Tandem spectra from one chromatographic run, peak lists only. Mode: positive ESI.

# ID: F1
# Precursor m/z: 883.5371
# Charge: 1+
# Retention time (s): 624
peak;mass;rel_int
1;443.3483;76
2;527.3724;50
3;575.4476;120
4;583.4948;81
5;605.3964;999
6;606.4421;125
7;619.5871;65
8;631.5227;74
9;639.5195;73
10;661.5418;572
11;662.4472;50
12;796.7399;44
13;798.5982;49
14;802.3446;44
15;865.6584;42
$$$$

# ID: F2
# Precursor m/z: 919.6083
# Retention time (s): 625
peak;mass;rel_int
1;504.1822;127
2;553.9519;194
3;592.8895;140
4;607.4351;211
5;623.6374;158
6;625.7136;290
7;663.6467;208
8;702.2351;154
9;706.9367;135
10;765.5128;247
11;816.1259;150
12;832.6750;388
13;834.5792;247
14;838.1929;238
15;862.0214;135
16;883.9683;142
17;901.5916;999
18;902.4000;208
$$$$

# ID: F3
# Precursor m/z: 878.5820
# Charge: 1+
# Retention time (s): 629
peak;mass;rel_int
1;325.2207;157
2;577.5761;537
3;579.5392;642
4;693.4052;999
5;729.9459;178
6;731.4285;487
7;742.3844;162
8;748.0317;160
9;749.6197;541
10;785.7117;202
11;786.4040;154
12;791.7990;161
13;793.2411;179
14;796.1574;846
15;806.3718;217
16;820.1653;258
17;827.3055;314
18;861.4891;230
$$$$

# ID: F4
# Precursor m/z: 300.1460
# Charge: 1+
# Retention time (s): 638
peak;mass;rel_int
1;91.0741;6
2;108.0749;7
3;121.9894;7
4;252.0967;8
5;263.1523;8
6;268.2647;30
7;282.2452;18
8;300.1461;999
$$$$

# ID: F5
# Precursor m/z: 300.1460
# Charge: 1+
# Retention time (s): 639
peak;mass;rel_int
1;68.9664;92
2;169.2195;189
3;182.1317;164
4;199.0871;307
5;207.1727;127
6;237.1796;139
7;245.1768;89
8;246.2964;186
9;268.3189;999
$$$$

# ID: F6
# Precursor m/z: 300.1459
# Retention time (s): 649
peak;mass;rel_int
1;143.9355;7
2;165.0548;8
3;178.9643;7
4;268.2653;24
5;282.2482;13
6;288.1388;9
7;300.1457;999
$$$$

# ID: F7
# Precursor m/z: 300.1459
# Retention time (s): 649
peak;mass;rel_int
1;129.0588;180
2;170.8519;37
3;197.1223;41
4;199.0583;25
5;213.2640;96
6;227.1742;183
7;232.2590;53
8;255.9360;33
9;258.2994;124
10;264.1377;343
11;265.2670;27
12;270.0302;25
13;272.2555;66
14;281.3462;211
15;282.2800;698
16;283.2429;999
$$$$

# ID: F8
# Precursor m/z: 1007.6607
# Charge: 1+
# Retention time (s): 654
peak;mass;rel_int
1;700.3144;210
2;701.4730;474
3;702.4605;509
4;766.4310;294
5;772.3929;244
6;854.6185;254
7;891.6078;234
8;904.5441;207
9;922.3972;268
10;925.6186;999
11;932.5583;308
12;949.4344;582
13;972.7883;377
14;975.9338;246
15;981.4243;350
16;983.3560;300
17;989.2710;689
18;990.0117;211
$$$$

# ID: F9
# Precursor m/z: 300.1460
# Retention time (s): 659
peak;mass;rel_int
1;268.2649;16
2;300.1458;999
$$$$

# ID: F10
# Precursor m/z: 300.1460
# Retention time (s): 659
peak;mass;rel_int
1;81.0387;27
2;99.1148;93
3;100.0412;43
4;109.1133;94
5;112.1220;110
6;123.0336;49
7;138.0073;56
8;152.1478;35
9;165.1535;72
10;181.2331;65
11;189.2283;33
12;239.2403;33
13;241.2648;279
14;242.0521;18
15;265.0630;66
16;273.2862;96
17;281.3415;364
18;283.2835;999
$$$$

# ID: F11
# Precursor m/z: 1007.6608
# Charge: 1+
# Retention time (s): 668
peak;mass;rel_int
1;629.4583;155
2;641.4990;540
3;668.4331;191
4;701.6643;203
5;715.1506;274
6;719.3622;245
7;815.7786;346
8;835.8054;420
9;866.4485;220
10;893.3940;275
11;922.0472;373
12;925.5428;999
13;947.3000;190
14;949.6490;630
15;957.6497;156
16;963.3857;341
17;970.6965;390
18;989.7654;340
$$$$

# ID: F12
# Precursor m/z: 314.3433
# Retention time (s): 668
peak;mass;rel_int
1;296.2965;103
2;314.3430;999
$$$$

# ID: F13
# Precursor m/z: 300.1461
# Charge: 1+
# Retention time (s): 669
peak;mass;rel_int
1;152.1443;8
2;157.8343;7
3;160.1777;7
4;198.0249;10
5;209.9713;7
6;211.2388;7
7;268.2629;34
8;269.2690;14
9;282.2449;15
10;282.2815;14
11;300.1459;999
$$$$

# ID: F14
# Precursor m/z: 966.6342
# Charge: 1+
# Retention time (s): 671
peak;mass;rel_int
1;615.5782;310
2;660.4672;376
3;700.7043;236
4;804.7367;646
5;810.6908;326
6;816.2707;357
7;836.3255;292
8;841.6371;303
9;855.6115;260
10;884.8593;419
11;893.6384;222
12;897.5623;409
13;898.7422;347
14;903.3608;302
15;906.8619;308
16;931.7262;667
17;948.9352;999
18;949.7889;956
$$$$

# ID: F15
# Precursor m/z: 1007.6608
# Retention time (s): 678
peak;mass;rel_int
1;468.2813;290
2;532.4047;255
3;573.8590;350
4;587.2354;494
5;666.1818;444
6;700.8163;383
7;910.8077;657
8;921.3941;337
9;925.5951;999
10;931.5717;929
11;933.6861;821
12;944.6945;506
13;947.4673;859
14;949.5688;685
15;963.8531;517
16;988.6148;646
17;989.9707;845
18;990.8130;323
$$$$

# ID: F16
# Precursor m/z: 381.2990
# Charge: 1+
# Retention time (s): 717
peak;mass;rel_int
1;380.2658;9
2;380.3160;16
3;380.3518;999
4;380.4273;7
5;380.4391;6
6;381.2118;6
7;381.2621;14
8;381.3000;631
9;381.3553;249
$$$$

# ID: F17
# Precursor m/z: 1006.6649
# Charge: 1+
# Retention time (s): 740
peak;mass;rel_int
1;599.4835;205
2;635.2973;131
3;653.1818;253
4;691.5955;84
5;708.8016;191
6;709.4573;367
7;711.4803;64
8;731.5546;181
9;747.4115;272
10;763.3950;77
11;764.3595;177
12;765.3430;999
13;803.5806;159
14;819.3226;101
15;820.4949;183
16;821.4069;960
17;843.6882;59
18;877.4276;62
$$$$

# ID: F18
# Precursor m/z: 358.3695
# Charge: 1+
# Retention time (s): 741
peak;mass;rel_int
1;100.1309;23
2;107.0884;23
3;200.2434;27
4;299.1936;49
5;302.3038;15
6;312.3266;28
7;314.3838;15
8;340.3734;999
9;341.3987;164
$$$$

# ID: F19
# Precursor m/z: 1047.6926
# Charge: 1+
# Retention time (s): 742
peak;mass;rel_int
1;641.4543;297
2;658.0394;204
3;691.3069;516
4;693.5980;136
5;711.5211;153
6;731.0876;143
7;746.6035;301
8;897.8045;166
9;903.3651;460
10;931.7087;206
11;965.6538;999
12;971.9631;137
13;979.2917;310
14;985.0580;212
15;987.2610;320
16;989.6309;560
17;1003.8827;334
18;1029.7953;333
$$$$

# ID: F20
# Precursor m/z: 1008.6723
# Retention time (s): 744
peak;mass;rel_int
1;600.2117;286
2;601.4271;233
3;620.3152;137
4;693.3663;139
5;709.4138;237
6;710.3736;646
7;711.3043;703
8;733.4839;225
9;765.3946;327
10;766.3870;945
11;767.3870;865
12;804.5391;383
13;805.4656;417
14;819.8331;127
15;821.7971;317
16;822.5078;669
17;823.4326;999
18;897.7402;328
$$$$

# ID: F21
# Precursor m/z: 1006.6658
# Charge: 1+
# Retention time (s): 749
peak;mass;rel_int
1;543.2228;100
2;599.3572;335
3;635.2905;57
4;653.3489;293
5;655.5947;49
6;691.4318;65
7;709.2577;757
8;731.5699;153
9;747.5560;215
10;763.5005;138
11;764.8577;734
12;765.4755;999
13;803.5317;213
14;819.1955;51
15;820.7166;381
16;821.4684;832
17;921.5662;51
18;924.3749;57
$$$$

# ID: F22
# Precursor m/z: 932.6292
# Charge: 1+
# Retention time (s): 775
peak;mass;rel_int
1;327.8655;181
2;447.4498;166
3;525.4309;136
4;546.2114;183
5;640.5997;447
6;650.7974;324
7;674.5621;612
8;767.0342;226
9;793.0099;207
10;803.2820;333
11;828.7319;303
12;847.7516;149
13;850.9559;462
14;854.7101;486
15;874.5591;545
16;879.1082;169
17;890.7967;136
18;914.7302;999
$$$$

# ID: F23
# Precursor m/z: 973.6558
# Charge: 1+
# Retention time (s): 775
peak;mass;rel_int
1;286.9792;60
2;300.2726;210
3;339.2207;118
4;463.2007;564
5;555.3264;999
6;555.9531;59
7;615.5305;120
8;616.4467;80
9;617.2457;649
10;635.2448;305
11;667.4138;242
12;673.5890;79
13;699.5659;166
14;709.7736;113
15;769.4643;65
16;913.3812;154
17;929.3396;112
18;955.5826;625
$$$$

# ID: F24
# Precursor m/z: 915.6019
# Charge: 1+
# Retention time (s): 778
peak;mass;rel_int
1;233.1128;674
2;307.3560;328
3;314.3360;271
4;471.2498;343
5;511.3344;280
6;637.5075;124
7;648.4165;193
8;779.3732;153
9;795.6940;364
10;828.5766;137
11;833.2617;531
12;834.2660;583
13;855.7732;469
14;856.4091;568
15;857.5009;999
16;897.6012;730
17;900.8279;199
18;911.7728;292
$$$$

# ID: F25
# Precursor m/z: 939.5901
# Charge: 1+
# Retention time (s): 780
peak;mass;rel_int
1;630.5359;75
2;631.4974;84
3;637.4031;180
4;638.4545;485
5;639.4340;337
6;659.4512;338
7;660.4519;902
8;661.4226;999
9;662.5518;132
10;663.5850;63
$$$$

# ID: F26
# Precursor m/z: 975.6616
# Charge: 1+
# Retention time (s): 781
peak;mass;rel_int
1;287.0063;710
2;459.3947;402
3;507.3391;666
4;571.5446;694
5;587.5905;754
6;607.6321;335
7;659.4786;616
8;683.5121;335
9;746.4997;517
10;767.6443;375
11;803.2820;772
12;863.3561;530
13;893.4548;821
14;915.4802;854
15;918.0438;326
16;931.8219;999
17;939.4902;594
18;957.3616;564
$$$$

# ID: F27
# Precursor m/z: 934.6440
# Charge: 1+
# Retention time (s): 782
peak;mass;rel_int
1;527.3871;154
2;583.3838;111
3;637.3348;106
4;692.5043;111
5;693.3756;518
6;731.4760;625
7;747.8255;217
8;748.7887;490
9;749.4549;999
10;787.5337;134
11;804.7100;269
12;805.5811;69
13;843.6323;163
14;859.6257;86
15;860.8366;234
16;861.7393;95
17;876.6180;291
18;899.6138;245
$$$$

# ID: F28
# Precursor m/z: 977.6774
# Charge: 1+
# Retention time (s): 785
peak;mass;rel_int
1;323.1494;386
2;590.2834;383
3;643.4929;282
4;651.5022;172
5;685.5414;999
6;693.6671;287
7;698.6026;162
8;717.4188;845
9;731.8309;452
10;829.4326;318
11;857.7376;160
12;862.9304;162
13;892.6929;834
14;894.6909;212
15;917.8333;286
16;922.6854;313
17;945.7849;412
18;960.3491;193
$$$$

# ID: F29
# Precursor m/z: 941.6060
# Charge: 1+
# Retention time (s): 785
peak;mass;rel_int
1;631.4814;49
2;632.4813;114
3;633.5468;52
4;640.5064;36
5;661.5059;388
6;662.4915;999
7;663.4955;324
$$$$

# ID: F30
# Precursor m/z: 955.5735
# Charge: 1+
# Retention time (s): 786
peak;mass;rel_int
1;317.1767;140
2;614.4321;128
3;647.4603;155
4;657.4456;211
5;660.7089;143
6;663.4869;383
7;676.3607;169
8;677.5079;999
9;685.7226;150
10;695.4890;315
11;873.6897;161
12;898.8300;208
13;899.7478;522
14;925.6835;707
15;926.3614;262
16;927.8187;383
17;937.3282;324
18;942.0479;206
$$$$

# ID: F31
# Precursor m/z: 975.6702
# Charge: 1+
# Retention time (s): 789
peak;mass;rel_int
1;275.7385;37
2;917.5988;135
3;918.6461;999
4;933.8782;290
$$$$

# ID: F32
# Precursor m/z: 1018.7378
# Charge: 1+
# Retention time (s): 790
peak;mass;rel_int
1;312.3145;145
2;325.3448;88
3;640.0880;163
4;641.3621;169
5;669.0771;227
6;731.3926;110
7;761.8441;174
8;787.6466;84
9;792.4870;322
10;902.5244;166
11;904.6077;110
12;926.3741;100
13;936.2247;99
14;937.8008;132
15;955.6523;999
16;956.4907;435
17;958.7684;884
18;1001.1360;221
$$$$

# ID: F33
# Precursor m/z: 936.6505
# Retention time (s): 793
peak;mass;rel_int
1;637.5549;150
2;659.5126;246
3;677.6791;137
4;693.4238;253
5;694.6024;417
6;695.5284;387
7;732.4849;249
8;733.8253;328
9;749.8215;516
10;750.5897;732
11;751.5751;999
12;789.6240;225
13;805.4346;179
14;806.2740;137
15;807.6298;205
16;845.7903;291
17;861.6683;153
18;901.8545;301
$$$$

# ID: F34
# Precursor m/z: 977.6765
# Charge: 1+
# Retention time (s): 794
peak;mass;rel_int
1;343.2399;143
2;595.2839;628
3;613.1169;210
4;638.1856;329
5;649.3514;399
6;685.5590;999
7;699.0609;259
8;711.7656;249
9;717.5496;448
10;732.5219;207
11;788.6117;195
12;825.4385;146
13;892.7498;309
14;895.5811;588
15;917.5460;248
16;918.6028;127
17;919.9709;215
18;929.7884;142
$$$$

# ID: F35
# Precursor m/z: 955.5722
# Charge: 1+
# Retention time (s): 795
peak;mass;rel_int
1;603.6173;16
2;621.3904;10
3;661.5759;58
4;663.5611;60
5;677.5090;170
6;695.6884;15
7;730.6835;13
8;843.6582;133
9;870.0714;18
10;870.9258;15
11;895.3448;17
12;897.5151;10
13;898.6163;111
14;899.6125;999
15;911.4929;18
16;917.7888;13
17;925.8629;26
$$$$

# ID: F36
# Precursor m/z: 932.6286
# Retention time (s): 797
peak;mass;rel_int
1;482.4081;120
2;525.4032;192
3;587.6088;99
4;604.2908;157
5;607.2043;167
6;676.2493;294
7;706.4186;215
8;747.5029;142
9;785.7265;85
10;787.4920;999
11;841.6061;120
12;872.6523;105
13;874.5575;126
14;875.6103;126
15;895.8367;176
16;898.1597;247
17;900.5273;440
18;914.3170;110
$$$$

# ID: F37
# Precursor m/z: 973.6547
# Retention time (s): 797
peak;mass;rel_int
1;313.3147;283
2;435.9836;306
3;558.2590;261
4;586.1660;484
5;655.3632;304
6;674.1887;259
7;727.5353;356
8;773.3713;395
9;784.7440;423
10;871.2548;248
11;881.7706;335
12;884.0304;473
13;913.6176;393
14;931.6302;576
15;937.7170;372
16;940.7120;999
17;954.9130;352
18;955.5255;266
$$$$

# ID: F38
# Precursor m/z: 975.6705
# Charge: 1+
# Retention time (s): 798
peak;mass;rel_int
1;339.2120;387
2;372.0161;311
3;600.6595;233
4;614.2029;416
5;665.2622;553
6;669.0183;743
7;716.6651;351
8;761.0161;220
9;786.8975;304
10;813.6964;185
11;890.7355;999
12;893.1776;518
13;915.3249;938
14;916.7501;231
15;917.3539;257
16;919.5383;256
17;939.9182;342
18;958.1138;320
$$$$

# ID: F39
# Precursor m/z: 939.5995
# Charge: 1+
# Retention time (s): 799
peak;mass;rel_int
1;583.4723;32
2;631.4545;112
3;638.5777;40
4;639.4872;47
5;659.4609;82
6;660.5220;136
7;661.5054;999
8;662.5583;74
$$$$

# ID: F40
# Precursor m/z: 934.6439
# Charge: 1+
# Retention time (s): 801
peak;mass;rel_int
1;606.2189;191
2;626.3177;112
3;637.2477;114
4;639.6568;135
5;655.2796;279
6;692.9196;231
7;693.7955;175
8;748.0030;328
9;749.0532;362
10;789.3132;190
11;813.4753;129
12;818.5133;127
13;843.4850;123
14;852.9672;420
15;874.4170;578
16;877.1869;579
17;899.8860;239
18;902.5287;999
$$$$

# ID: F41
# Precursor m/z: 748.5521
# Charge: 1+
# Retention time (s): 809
peak;mass;rel_int
1;166.0257;19
2;184.0130;999
3;476.3246;246
4;494.3672;531
5;504.3247;469
6;508.2459;11
7;520.0746;18
8;521.1511;14
9;522.3467;815
10;577.1772;16
11;613.2256;11
12;632.2053;17
13;659.7527;12
14;663.1846;44
15;666.1745;16
16;689.0797;21
17;729.5645;22
18;730.6207;339
$$$$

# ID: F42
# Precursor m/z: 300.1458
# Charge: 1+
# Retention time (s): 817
peak;mass;rel_int
1;100.0057;8
2;113.0105;7
3;159.8017;8
4;268.2660;28
5;300.1460;999
$$$$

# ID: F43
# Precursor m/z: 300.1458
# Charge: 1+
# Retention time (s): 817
peak;mass;rel_int
1;81.0298;44
2;89.1163;44
3;103.9730;29
4;159.0990;42
5;168.0937;60
6;194.9618;57
7;197.1741;32
8;203.0983;11
9;215.0890;71
10;223.2752;54
11;239.9291;65
12;241.2792;47
13;258.2957;250
14;268.3046;573
15;268.9192;94
16;282.3502;999
17;283.3494;429
$$$$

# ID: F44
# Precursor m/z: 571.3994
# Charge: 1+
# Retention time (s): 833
peak;mass;rel_int
1;225.2546;282
2;235.2217;313
3;243.1855;271
4;328.6543;372
5;331.2177;330
6;372.2255;581
7;383.2756;341
8;431.4072;307
9;436.8845;296
10;453.3112;226
11;470.3580;248
12;485.8851;272
13;489.1835;477
14;511.5136;480
15;513.1751;252
16;554.0734;999
17;554.6879;631
18;562.9697;210
$$$$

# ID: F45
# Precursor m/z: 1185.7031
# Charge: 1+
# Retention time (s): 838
peak;mass;rel_int
1;510.3181;310
2;791.6906;264
3;847.4850;282
4;860.7297;329
5;865.6255;803
6;904.2643;258
7;917.9282;602
8;958.5235;237
9;1000.5373;322
10;1036.3911;427
11;1089.3463;336
12;1100.5369;239
13;1103.1991;466
14;1106.0646;292
15;1110.8794;373
16;1125.8494;484
17;1127.5594;999
18;1144.3837;321
$$$$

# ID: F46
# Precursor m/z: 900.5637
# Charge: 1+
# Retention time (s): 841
peak;mass;rel_int
1;307.3439;82
2;318.1758;68
3;368.2251;48
4;534.3001;165
5;624.2652;84
6;640.4994;46
7;663.3241;45
8;784.7995;55
9;798.5804;64
10;809.8904;73
11;813.4196;87
12;818.7675;173
13;827.1915;95
14;832.2049;132
15;840.5973;999
16;842.6713;587
17;882.8527;214
18;883.5706;207
$$$$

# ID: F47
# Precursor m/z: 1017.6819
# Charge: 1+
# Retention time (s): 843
peak;mass;rel_int
1;423.3863;171
2;453.4304;151
3;705.8569;614
4;753.6022;187
5;773.6588;160
6;844.3188;179
7;862.5333;157
8;872.5892;139
9;887.6660;242
10;932.6088;999
11;935.5581;609
12;969.5945;153
13;971.4589;230
14;974.7576;243
15;979.4485;421
16;985.9195;172
17;986.6105;200
18;1000.9831;164
$$$$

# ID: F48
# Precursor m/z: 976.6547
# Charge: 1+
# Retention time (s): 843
peak;mass;rel_int
1;457.1927;326
2;513.2480;134
3;563.2551;75
4;569.4059;259
5;619.3780;44
6;620.5408;38
7;621.8613;224
8;623.1750;999
9;625.5138;79
10;675.5090;42
11;677.4832;53
12;678.5726;281
13;679.3799;344
14;680.3125;52
15;681.4920;38
16;731.4787;40
17;734.0941;76
18;735.2187;288
$$$$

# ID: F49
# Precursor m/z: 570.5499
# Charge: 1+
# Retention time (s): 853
peak;mass;rel_int
1;121.1363;67
2;123.1167;41
3;125.1429;20
4;130.1059;19
5;135.0726;102
6;137.1307;58
7;149.1968;51
8;151.1445;33
9;225.1441;469
10;272.3144;999
11;283.2464;18
12;292.3174;18
13;327.8448;33
14;371.2830;46
15;513.0532;17
16;514.6744;29
17;552.3767;44
18;553.4335;118
$$$$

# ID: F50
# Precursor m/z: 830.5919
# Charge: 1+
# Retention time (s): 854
peak;mass;rel_int
1;208.0576;172
2;505.5427;147
3;530.8117;189
4;570.6722;578
5;571.6567;606
6;645.6354;999
7;743.6569;232
8;745.2581;210
9;750.6992;220
10;754.3934;150
11;767.8410;272
12;769.7604;202
13;770.7164;178
14;772.6657;836
15;780.6336;192
16;786.6205;250
17;811.9058;153
18;813.1034;382
$$$$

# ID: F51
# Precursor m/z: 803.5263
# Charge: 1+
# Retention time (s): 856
peak;mass;rel_int
1;155.0118;84
2;160.1978;50
3;184.0743;434
4;190.1153;47
5;213.1646;45
6;293.2277;199
7;311.2373;243
8;315.2669;51
9;339.2905;999
10;385.2750;225
11;409.0139;48
12;453.0504;48
13;674.2173;71
14;682.4421;49
15;690.3773;46
16;703.4003;55
17;735.1312;55
18;795.0375;47
$$$$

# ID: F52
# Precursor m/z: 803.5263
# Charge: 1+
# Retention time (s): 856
peak;mass;rel_int
1;184.0764;66
2;269.1072;57
3;293.2110;114
4;311.2176;302
5;331.2802;35
6;339.2737;704
7;385.2738;494
8;465.4097;115
9;475.3631;172
10;503.3806;38
11;575.5142;51
12;649.5602;61
13;705.6449;42
14;709.6010;42
15;729.6320;63
16;743.6458;75
17;745.6787;53
18;785.5571;999
$$$$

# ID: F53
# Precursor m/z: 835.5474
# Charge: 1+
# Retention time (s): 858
peak;mass;rel_int
1;95.0859;22
2;109.1019;16
3;120.9667;98
4;135.1177;12
5;168.0276;236
6;225.2220;20
7;266.0050;999
8;272.2976;27
9;448.2854;16
10;570.5500;281
11;592.5309;58
$$$$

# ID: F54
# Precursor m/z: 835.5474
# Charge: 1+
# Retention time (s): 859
peak;mass;rel_int
1;265.9622;999
2;546.2344;13
3;570.5270;440
4;592.5892;50
5;690.5148;215
6;737.6033;108
7;747.6562;17
$$$$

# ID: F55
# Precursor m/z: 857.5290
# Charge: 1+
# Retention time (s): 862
peak;mass;rel_int
1;615.4230;11
2;711.8741;79
3;712.6157;999
4;798.6352;131
5;799.6622;105
$$$$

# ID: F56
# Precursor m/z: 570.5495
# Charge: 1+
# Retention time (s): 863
peak;mass;rel_int
1;121.0762;61
2;123.1279;36
3;135.0509;86
4;137.0441;42
5;149.0412;56
6;151.1174;30
7;153.1745;33
8;158.0883;27
9;163.1856;39
10;207.1794;40
11;225.1559;493
12;254.2489;199
13;272.2868;999
14;310.3590;32
15;328.4085;121
16;496.5752;103
17;514.5099;25
18;553.2760;68
$$$$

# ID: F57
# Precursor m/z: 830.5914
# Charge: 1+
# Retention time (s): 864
peak;mass;rel_int
1;447.3267;315
2;524.5938;274
3;548.1818;217
4;570.5005;453
5;571.5944;743
6;576.3108;236
7;645.6238;999
8;743.3529;959
9;748.3536;312
10;768.1271;204
11;770.8029;301
12;771.8555;697
13;772.5867;985
14;782.3803;252
15;794.3914;217
16;798.7928;270
17;812.7062;806
18;813.5447;357
$$$$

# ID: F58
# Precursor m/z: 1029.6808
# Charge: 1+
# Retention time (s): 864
peak;mass;rel_int
1;313.1122;519
2;595.2784;207
3;723.0197;481
4;752.4023;391
5;766.7445;181
6;868.6075;179
7;880.4390;218
8;889.8177;266
9;899.7018;267
10;947.4058;348
11;961.6179;999
12;969.1705;735
13;969.9484;870
14;971.8383;713
15;973.7045;311
16;985.1932;396
17;993.5097;318
18;997.2439;538
$$$$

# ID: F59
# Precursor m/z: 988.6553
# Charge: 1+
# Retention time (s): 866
peak;mass;rel_int
1;469.1716;369
2;525.3303;193
3;563.2516;98
4;581.3024;234
5;619.3667;47
6;633.3881;138
7;634.6457;495
8;635.2570;999
9;637.4130;40
10;675.3099;42
11;689.2472;85
12;690.3029;278
13;691.2264;610
14;693.4700;57
15;731.5046;72
16;746.3770;119
17;747.2282;239
18;803.4252;54
$$$$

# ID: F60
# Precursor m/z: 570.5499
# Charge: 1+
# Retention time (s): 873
peak;mass;rel_int
1;121.0455;45
2;145.0660;35
3;149.1516;61
4;151.1190;46
5;153.0985;52
6;172.1614;24
7;207.1818;28
8;225.2255;416
9;254.3146;90
10;272.3355;999
11;371.2802;143
12;446.9615;29
13;485.2360;36
14;488.1878;26
15;489.0466;53
16;496.5463;146
17;512.4186;116
18;553.4296;358
$$$$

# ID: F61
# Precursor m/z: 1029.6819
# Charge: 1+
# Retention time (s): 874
peak;mass;rel_int
1;597.6057;196
2;609.8397;190
3;650.2379;184
4;693.5071;507
5;757.7643;159
6;860.7969;357
7;867.1042;250
8;872.7186;278
9;873.5128;462
10;880.0199;255
11;908.6248;239
12;913.4265;273
13;926.8125;246
14;946.7913;463
15;947.5410;490
16;969.7598;999
17;991.2611;172
18;1011.7093;278
$$$$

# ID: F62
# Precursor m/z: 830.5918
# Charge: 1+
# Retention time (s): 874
peak;mass;rel_int
1;283.0691;337
2;474.3112;155
3;524.9228;169
4;565.3323;211
5;570.7621;236
6;571.5740;619
7;623.3660;201
8;645.6073;999
9;689.7961;347
10;715.3671;156
11;743.6625;405
12;744.8549;398
13;747.9694;199
14;770.8398;584
15;771.7654;185
16;773.4322;234
17;812.5456;806
18;813.5870;506
$$$$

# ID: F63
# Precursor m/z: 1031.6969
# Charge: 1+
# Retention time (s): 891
peak;mass;rel_int
1;569.3637;349
2;771.7117;711
3;795.4962;513
4;825.5283;583
5;827.3253;328
6;853.7498;541
7;880.6035;659
8;911.7228;440
9;915.7424;668
10;930.4656;355
11;968.7664;482
12;970.7546;414
13;973.7411;402
14;986.5404;361
15;987.7952;346
16;988.7499;541
17;1012.5655;340
18;1014.9564;999
$$$$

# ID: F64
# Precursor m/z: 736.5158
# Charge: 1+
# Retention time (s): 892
peak;mass;rel_int
1;184.0264;999
2;340.3868;14
3;478.4358;16
4;482.4824;31
5;496.3330;205
6;510.4318;25
7;524.6309;20
8;553.2799;15
9;575.5856;21
10;576.5529;29
11;577.6323;251
12;593.3177;14
13;594.7986;32
14;595.7081;116
15;687.7826;15
16;713.9045;16
17;718.0500;37
18;719.5060;89
$$$$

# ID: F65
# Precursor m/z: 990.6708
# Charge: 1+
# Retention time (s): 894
peak;mass;rel_int
1;106.1393;45
2;219.1754;348
3;262.1388;53
4;319.1898;51
5;323.1522;138
6;356.7043;48
7;471.2029;999
8;471.9777;53
9;527.2678;467
10;563.2272;188
11;583.3303;633
12;619.2816;110
13;637.2754;97
14;639.3920;183
15;675.3525;116
16;731.4177;108
17;784.3496;49
18;977.7682;72
$$$$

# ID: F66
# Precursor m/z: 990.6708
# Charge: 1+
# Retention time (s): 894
peak;mass;rel_int
1;471.2792;346
2;527.3425;174
3;563.3231;71
4;583.3804;245
5;619.3584;45
6;635.8273;151
7;637.1941;999
8;639.5378;51
9;675.4578;42
10;692.6487;381
11;693.4034;295
12;694.0464;50
13;695.4318;62
14;731.5429;64
15;747.7247;47
16;748.7796;154
17;749.5157;133
18;805.4967;42
$$$$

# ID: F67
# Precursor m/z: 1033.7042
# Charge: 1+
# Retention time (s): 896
peak;mass;rel_int
1;262.8676;654
2;406.9594;604
3;466.8951;999
4;677.1755;484
5;713.5162;587
6;854.1215;980
7;871.0245;450
8;897.6539;685
9;913.6700;541
10;915.6122;589
11;919.7427;439
12;948.4534;651
13;951.5184;711
14;970.6075;573
15;973.6494;984
16;1015.2381;703
17;1016.4089;546
18;1017.0261;484
$$$$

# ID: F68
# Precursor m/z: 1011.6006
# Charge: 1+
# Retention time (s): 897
peak;mass;rel_int
1;255.1051;30
2;286.8927;31
3;384.8412;22
4;689.6277;36
5;731.3441;28
6;733.4031;89
7;750.3622;35
8;751.0927;21
9;793.5447;40
10;893.7753;38
11;926.4977;42
12;929.5794;112
13;932.7718;57
14;937.5380;21
15;951.6045;72
16;953.4910;999
17;954.7656;89
18;955.6989;80
$$$$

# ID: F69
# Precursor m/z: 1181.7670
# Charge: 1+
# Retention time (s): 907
peak;mass;rel_int
1;375.2468;396
2;441.5040;576
3;587.8953;652
4;816.5531;376
5;818.4923;543
6;855.7371;999
7;858.5814;403
8;880.5426;811
9;903.6261;770
10;926.3018;540
11;955.8020;614
12;985.4813;640
13;1096.3666;718
14;1099.3973;470
15;1105.6323;535
16;1137.7626;560
17;1165.1074;941
18;1166.9358;549
$$$$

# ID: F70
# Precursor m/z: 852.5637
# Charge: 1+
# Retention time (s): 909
peak;mass;rel_int
1;101.0603;58
2;134.0142;50
3;182.0679;58
4;184.0742;999
5;224.0593;49
6;253.8166;46
7;286.9923;269
8;293.3184;55
9;367.4224;75
10;416.9314;53
11;502.5690;57
12;711.8624;55
13;723.7012;61
14;765.4558;126
15;809.9163;52
$$$$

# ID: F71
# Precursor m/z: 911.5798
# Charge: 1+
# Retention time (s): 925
peak;mass;rel_int
1;269.0186;75
2;283.0732;163
3;285.0561;88
4;409.3976;85
5;466.3603;64
6;468.4194;64
7;606.2929;91
8;647.4537;161
9;649.5590;669
10;650.6721;234
11;651.6849;999
12;791.6064;108
13;795.5159;158
14;826.6827;549
15;829.5476;84
16;834.7155;92
17;853.7852;65
18;893.8463;136
$$$$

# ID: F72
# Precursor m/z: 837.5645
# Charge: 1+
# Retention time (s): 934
peak;mass;rel_int
1;256.1554;20
2;401.4806;27
3;481.3566;35
4;549.5848;26
5;565.6130;24
6;651.4669;194
7;652.5768;999
8;653.5443;22
9;683.5714;19
10;697.1749;30
11;738.4312;40
12;755.4337;29
13;777.7014;49
14;778.7797;78
15;779.7072;35
16;808.6359;24
17;818.9553;45
18;819.7747;22
$$$$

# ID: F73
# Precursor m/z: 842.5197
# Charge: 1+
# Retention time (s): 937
peak;mass;rel_int
1;264.9222;12
2;265.9732;999
3;287.0233;23
4;559.5294;11
5;576.2110;14
6;577.5405;609
7;586.4076;24
8;599.4689;60
9;657.7653;10
10;696.8295;26
11;697.5002;219
12;741.4015;12
13;744.5515;208
14;755.7209;11
15;782.5204;18
16;783.4987;12
17;819.4554;14
$$$$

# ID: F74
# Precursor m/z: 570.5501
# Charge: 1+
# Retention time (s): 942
peak;mass;rel_int
1;121.1604;47
2;123.0906;53
3;125.1683;20
4;135.0974;123
5;149.1160;72
6;151.1411;37
7;153.1393;26
8;163.1303;34
9;207.2054;51
10;225.1995;449
11;254.3075;233
12;272.3171;999
13;283.2433;19
14;299.3243;16
15;328.3613;127
16;496.5183;108
17;514.5527;24
18;553.4988;19
$$$$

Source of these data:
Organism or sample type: Homo sapiens
Acquired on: LTQ Orbitrap Velos
Preparation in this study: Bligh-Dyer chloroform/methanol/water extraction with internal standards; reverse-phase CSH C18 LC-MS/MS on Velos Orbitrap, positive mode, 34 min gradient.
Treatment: viral protein NSP13 plasmid
Material: cells
Time: 48 h
Strain: HEK293T
Data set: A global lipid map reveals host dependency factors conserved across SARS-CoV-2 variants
